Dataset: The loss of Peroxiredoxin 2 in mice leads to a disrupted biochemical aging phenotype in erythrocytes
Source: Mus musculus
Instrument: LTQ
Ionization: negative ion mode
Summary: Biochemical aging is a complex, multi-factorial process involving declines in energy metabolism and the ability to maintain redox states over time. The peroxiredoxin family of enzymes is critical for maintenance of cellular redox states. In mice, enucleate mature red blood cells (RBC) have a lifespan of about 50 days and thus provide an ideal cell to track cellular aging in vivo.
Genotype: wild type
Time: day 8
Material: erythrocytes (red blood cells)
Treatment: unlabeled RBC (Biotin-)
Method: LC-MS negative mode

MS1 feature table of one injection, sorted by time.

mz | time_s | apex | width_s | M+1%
612.2 | 213 | 1.3e3 | 3 | 56
484.5 | 213 | 1.3e3 | 5 | -
449.3 | 213 | 1.2e3 | 4 | -
367.5 | 213 | 1.1e3 | 4 | -
520.3 | 213 | 1.1e3 | 3 | -
309.2 | 213 | 1.0e3 | 5 | -
329.4 | 213 | 1.5e3 | 11 | -
432.5 | 213 | 1.4e3 | 5 | -
316.5 | 214 | 1.9e3 | 4 | -
441.3 | 214 | 1.4e3 | 2 | -
408.2 | 214 | 1.1e3 | 3 | -
315.2 | 214 | 9.5e2 | 4 | -
202.2 | 214 | 2.2e3 | 3 | -
456.1 | 214 | 1.5e3 | 10 | -
477.0 | 214 | 1.0e3 | 4 | -
473.4 | 214 | 9.6e2 | 7 | -
507.3 | 214 | 9.3e2 | 4 | -
476.4 | 215 | 3.2e3 | 4 | -
246.9 | 215 | 1.8e3 | 4 | -
208.1 | 215 | 1.4e3 | 10 | -
953.4 | 215 | 1.4e3 | 2 | -
345.8 | 215 | 1.3e3 | 4 | -
372.2 | 215 | 1.1e3 | 6 | -
353.4 | 215 | 9.3e2 | 5 | -
308.5 | 215 | 1.2e3 | 7 | -
505.6 | 215 | 1.1e3 | 2 | -
413.9 | 215 | 9.4e2 | 2 | -
546.6 | 215 | 9.4e2 | 3 | -
221.0 | 216 | 4.2e3 | 2 | -
502.3 | 216 | 1.2e3 | 6 | -
316.8 | 216 | 2.5e3 | 5 | -
234.2 | 216 | 9.7e2 | 5 | -
375.1 | 216 | 9.6e2 | 6 | -
373.0 | 217 | 1.8e3 | 6 | -
363.3 | 217 | 1.2e3 | 2 | -
519.1 | 217 | 1.0e3 | 4 | -
246.1 | 217 | 1.4e3 | 7 | -
287.1 | 217 | 1.1e3 | 7 | -
469.1 | 217 | 5.2e3 | 2 | 28
512.9 | 217 | 2.8e3 | 2 | 46
